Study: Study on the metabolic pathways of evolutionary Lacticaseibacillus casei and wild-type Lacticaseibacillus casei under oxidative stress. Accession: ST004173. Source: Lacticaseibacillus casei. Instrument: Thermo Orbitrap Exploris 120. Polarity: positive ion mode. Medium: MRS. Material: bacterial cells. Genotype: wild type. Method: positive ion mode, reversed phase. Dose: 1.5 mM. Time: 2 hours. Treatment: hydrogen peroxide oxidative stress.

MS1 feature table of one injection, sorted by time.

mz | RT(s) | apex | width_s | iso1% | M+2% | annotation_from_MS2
701.4305 | 233 | 2.8e7 | 3 | 72 | - |
692.9171 | 233 | 1.9e7 | 3 | 81 | - |
795.9746 | 233 | 1.8e7 | 3 | 94 | - |
539.9855 | 233 | 3.9e7 | 3 | 82 | - |
706.4169 | 233 | 3.1e7 | 2 | 72 | - |
826.5010 | 233 | 2.9e7 | 3 | 86 | - |
809.4747 | 233 | 2.0e7 | 2 | 79 | - |
557.0120 | 233 | 1.7e7 | 3 | 78 | - |
545.6610 | 233 | 1.6e7 | 3 | 71 | - |
723.4435 | 234 | 3.2e7 | 3 | 67 | - |
848.5142 | 234 | 1.9e7 | 3 | 83 | - |
714.9304 | 234 | 1.7e7 | 3 | 73 | - |
554.6608 | 234 | 2.7e7 | 3 | 80 | - |
745.4570 | 234 | 2.4e7 | 3 | 79 | - |
728.4304 | 234 | 2.1e7 | 3 | 73 | - |
569.3353 | 234 | 1.8e7 | 3 | 98 | - |
445.2447 | 235 | 2.2e7 | 3 | 48 | - |
767.4697 | 235 | 2.0e7 | 3 | 78 | - |
789.4830 | 236 | 1.6e7 | 3 | 72 | - |
100.0757 | 239 | 1.6e7 | 27 | - | - |
111.0203 | 249 | 2.1e7 | 15 | 1 | 6 |
100.0757 | 249 | 1.5e7 | 4 | - | - |
255.0651 | 250 | 1.1e8 | 3 | 16 | 2 |
100.0757 | 250 | 1.6e7 | 3 | - | - |
111.0203 | 252 | 2.3e7 | 3 | - | - |
285.0759 | 253 | 1.6e7 | 2 | 17 | 2 |
111.0203 | 257 | 2.8e7 | 1 | - | - |
100.0757 | 258 | 1.5e7 | 3 | - | - |
246.2428 | 258 | 2.3e7 | 2 | 16 | 1 | C14H32NO2+
100.0757 | 263 | 1.5e7 | 1 | - | - |
111.0203 | 263 | 3.6e7 | 7 | 1 | - |
111.0202 | 265 | 3.9e7 | 2 | 1 | - |
111.0202 | 266 | 4.0e7 | 1 | - | - |
100.0757 | 266 | 1.5e7 | 1 | - | - |
112.0179 | 266 | 1.6e7 | 3 | - | - |
271.0600 | 267 | 5.0e7 | 2 | 16 | 2 | C15H11O5+
100.0757 | 271 | 1.5e7 | 5 | - | - |
111.0202 | 271 | 4.5e7 | 5 | 1 | - |
112.0179 | 271 | 1.8e7 | 6 | - | - |
274.2739 | 278 | 2.6e8 | 2 | 17 | 2 |
334.2951 | 279 | 6.3e7 | 2 | 20 | 3 | C18H40NO4+
318.3003 | 279 | 4.9e7 | 2 | 20 | 2 |
230.2478 | 279 | 2.2e7 | 2 | 16 | 1 |
111.0202 | 280 | 6.6e7 | 11 | - | - |
290.2689 | 280 | 2.0e8 | 2 | 17 | 2 | C16H36NO3+
100.0757 | 280 | 1.7e7 | 12 | - | - |
111.0202 | 284 | 6.6e7 | 1 | - | - |
111.0202 | 284 | 7.0e7 | 3 | - | - |
289.2931 | 285 | 9.8e7 | 2 | 10 | 1 |
244.2634 | 286 | 1.5e8 | 2 | 16 | 1 | C15H34NO+
112.0180 | 287 | 2.8e7 | 2 | - | - |
100.0757 | 287 | 1.6e7 | 1 | - | - |
111.0202 | 288 | 7.4e7 | 3 | 1 | - |
288.2895 | 288 | 6.1e8 | 2 | 19 | 2 |
244.2634 | 289 | 9.5e7 | 2 | 16 | 1 | C15H34NO+
304.2847 | 290 | 4.8e7 | 2 | 18 | 2 | C17H38NO3+
90.5069 | 296 | 1.6e7 | 3 | - | - |
302.3054 | 297 | 3.9e7 | 2 | 20 | 2 | C18H40NO2+
90.5069 | 301 | 1.5e7 | 2 | - | - |
111.0202 | 303 | 7.8e7 | 11 | - | - |
90.5069 | 303 | 1.6e7 | 2 | - | - |
316.3209 | 304 | 2.4e8 | 2 | 21 | 2 | C19H42NO2+
272.2947 | 304 | 5.6e7 | 2 | 19 | 2 | C17H38NO+
90.5069 | 305 | 1.5e7 | 2 | - | - |
332.3160 | 308 | 1.9e7 | 2 | 21 | 2 | C19H42NO3+
393.2861 | 311 | 3.1e7 | 2 | 21 | 3 |
376.2596 | 311 | 2.7e7 | 2 | 24 | 3 | C21H34N3O3+
90.5069 | 313 | 1.5e7 | 2 | - | - |
111.0202 | 314 | 7.9e7 | 6 | 1 | - |
415.2114 | 314 | 6.3e7 | 3 | 28 | 5 |
432.2379 | 314 | 4.5e7 | 3 | 27 | 4 |
460.2694 | 315 | 1.8e7 | 4 | 31 | 5 | C26H38NO6+
279.2318 | 315 | 1.5e7 | 3 | 19 | 2 | C18H31O2+
112.0180 | 320 | 2.9e7 | 1 | - | - |
415.2115 | 320 | 3.4e7 | 2 | 26 | 4 |
432.2380 | 321 | 3.0e7 | 2 | 25 | 5 |
460.2694 | 321 | 1.9e7 | 3 | 28 | 5 | C26H38NO6+
111.0202 | 321 | 7.5e7 | 26 | - | - |
200.2009 | 335 | 2.1e7 | 2 | 12 | - |
540.4261 | 336 | 1.6e7 | 2 | 34 | 7 |
111.0202 | 346 | 4.8e7 | 10 | - | - |
100.0757 | 353 | 1.9e7 | 43 | - | - |
111.0202 | 357 | 3.6e7 | 1 | - | - |
279.1590 | 361 | 2.2e8 | 2 | 17 | 2 | C16H23O4+
149.0233 | 361 | 5.8e7 | 2 | 9 | - | C8H5O3+
205.0859 | 361 | 3.9e7 | 2 | 14 | - | C12H13O3+
283.2631 | 369 | 7.7e7 | 2 | 20 | 2 | C18H35O2+
111.0202 | 378 | 4.0e7 | 19 | - | - |
340.2845 | 381 | 4.1e7 | 2 | 21 | 3 | C20H38NO3+
111.0202 | 385 | 4.4e7 | 6 | - | - |
280.2634 | 385 | 2.7e7 | 2 | 20 | - |
100.0757 | 386 | 2.2e7 | 84 | - | - |
111.0202 | 390 | 4.5e7 | 26 | - | - |
397.3828 | 393 | 4.8e7 | 25 | 32 | 5 |
413.3777 | 393 | 1.8e7 | 28 | - | - |
680.4803 | 395 | 5.9e7 | 72 | - | - |
256.2634 | 406 | 4.1e7 | 3 | 18 | 1 | Palmitamide, C16H33NO [M+H]+
596.4004 | 411 | 1.6e7 | 3 | 61 | - |
574.3871 | 412 | 1.9e7 | 3 | 59 | - |
552.3741 | 413 | 2.1e7 | 3 | 63 | - |
282.2790 | 415 | 1.4e8 | 3 | 20 | 2 |
954.6361 | 416 | 2.8e7 | 3 | 53 | 18 |
663.4538 | 417 | 7.1e7 | 70 | 45 | - | Tris(2,4-di-tert-butylphenyl)phosphate, C42H63O4P [M+H]+
708.5116 | 417 | 6.3e7 | 63 | 52 | 12 |
693.5640 | 417 | 2.0e7 | 53 | - | - |
959.5917 | 417 | 1.8e7 | 3 | 50 | 17 |
910.6096 | 418 | 3.3e7 | 3 | 53 | 16 |
915.5653 | 418 | 2.2e7 | 3 | 53 | 17 |
866.5835 | 418 | 3.7e7 | 3 | 45 | 14 |
871.5390 | 418 | 2.6e7 | 3 | 52 | 16 |
822.5574 | 419 | 2.5e7 | 3 | 47 | 14 |
827.5130 | 420 | 2.6e7 | 3 | 47 | 15 |
317.2326 | 420 | 1.0e8 | 3 | 21 | 5 |
358.2591 | 420 | 7.4e7 | 2 | 24 | 6 |
335.2431 | 420 | 5.6e7 | 2 | 20 | 5 |
778.5312 | 420 | 1.8e7 | 3 | 44 | 17 |
345.2275 | 420 | 1.7e7 | 2 | 23 | 6 |
783.4867 | 421 | 2.3e7 | 3 | 43 | 13 |
958.6675 | 421 | 2.2e7 | 3 | 54 | 17 |
739.4606 | 421 | 1.6e7 | 3 | 41 | 12 |
914.6409 | 423 | 3.8e7 | 3 | 47 | 16 |
919.5965 | 423 | 1.8e7 | 3 | 57 | 16 |
870.6148 | 424 | 5.1e7 | 3 | 50 | 15 |
875.5701 | 424 | 2.9e7 | 3 | 50 | 14 |
826.5884 | 425 | 5.6e7 | 3 | 48 | 14 |
831.5440 | 426 | 3.0e7 | 3 | 48 | 16 |
782.5623 | 427 | 6.5e7 | 3 | 44 | 12 |
787.5175 | 427 | 3.6e7 | 3 | 44 | 15 |
743.4918 | 428 | 3.3e7 | 3 | 42 | 14 |
738.5363 | 428 | 6.1e7 | 3 | 44 | 11 |
545.3448 | 429 | 1.7e7 | 4 | 30 | 8 |
694.5101 | 430 | 4.2e7 | 3 | 42 | 9 | C36H72NO11+
699.4654 | 430 | 2.7e7 | 3 | 42 | 12 |
501.3186 | 430 | 1.7e7 | 4 | 32 | 6 |
650.4839 | 431 | 2.6e7 | 3 | 40 | 10 | C34H68NO10+
655.4394 | 431 | 1.8e7 | 3 | 38 | 10 |
111.0202 | 432 | 5.2e7 | 20 | - | - |
606.4575 | 432 | 1.6e7 | 3 | 36 | 9 |
681.4837 | 433 | 2.8e7 | 70 | - | - |
685.4356 | 433 | 2.9e7 | 24 | - | - |
90.5069 | 436 | 1.8e7 | 12 | - | - |
90.5069 | 438 | 3.8e7 | 2 | - | - |
90.5070 | 439 | 6.1e7 | 1 | - | - |
91.5047 | 439 | 2.5e7 | 2 | - | - |
90.5069 | 440 | 1.4e8 | 1 | - | - |
100.5100 | 440 | 1.5e7 | 2 | - | - |
111.0202 | 440 | 8.2e8 | 2 | - | - |
91.5047 | 440 | 7.4e7 | 2 | - | - |
139.9879 | 440 | 2.8e7 | 2 | - | - |
284.9108 | 440 | 1.6e7 | 7 | - | - |
111.5210 | 441 | 7.2e7 | 2 | - | - |
90.5069 | 441 | 2.3e8 | 3 | 1 | 5 |
131.5335 | 441 | 9.0e7 | 4 | - | - |
99.5122 | 441 | 6.2e7 | 4 | - | - |
207.0175 | 441 | 4.1e7 | 4 | 8 | 42 |
132.5312 | 441 | 3.6e7 | 4 | - | - |
100.5099 | 441 | 2.6e7 | 1 | - | - |
91.0058 | 441 | 2.5e7 | 3 | - | - |
112.5199 | 441 | 2.5e7 | 3 | - | - |
165.9910 | 441 | 1.8e7 | 4 | 5 | 40 |
111.0202 | 441 | 9.7e8 | 3 | 1 | 6 |
112.0179 | 441 | 3.7e8 | 4 | - | - |
184.9855 | 441 | 1.4e8 | 3 | 5 | 41 |
81.5206 | 441 | 1.4e8 | 1 | 0 | - |
91.5046 | 441 | 8.7e7 | 3 | - | - |
111.5217 | 441 | 8.2e7 | 2 | - | - |
139.9879 | 441 | 3.5e7 | 3 | 5 | 42 |
89.0083 | 442 | 2.0e7 | 2 | - | - |
81.5206 | 442 | 1.8e8 | 1 | 0 | - |
111.5191 | 442 | 6.2e7 | 4 | - | - |
100.5100 | 442 | 2.2e7 | 3 | - | - |
109.5216 | 442 | 2.0e7 | 4 | - | - |
125.9862 | 442 | 1.5e7 | 2 | 4 | - |
102.0338 | 443 | 1.8e8 | 3 | 0 | 2 |
113.0167 | 443 | 4.2e7 | 1 | - | - |
90.5258 | 443 | 3.3e7 | 3 | - | - |
167.0128 | 443 | 2.1e7 | 3 | 6 | - |
102.5355 | 443 | 1.9e7 | 3 | - | - |
122.5471 | 443 | 1.8e7 | 1 | - | - |
89.0083 | 443 | 2.1e7 | 2 | - | - |
81.5206 | 443 | 2.0e8 | 2 | - | - |
81.5206 | 445 | 7.5e7 | 2 | - | - |
81.5206 | 446 | 4.3e7 | 1 | - | - |
100.0757 | 448 | 1.7e7 | 11 | 6 | - |
112.0180 | 451 | 1.6e7 | 2 | - | - |
89.5067 | 473 | 1.6e7 | 3 | - | - |
89.5067 | 475 | 1.7e7 | 3 | - | - |
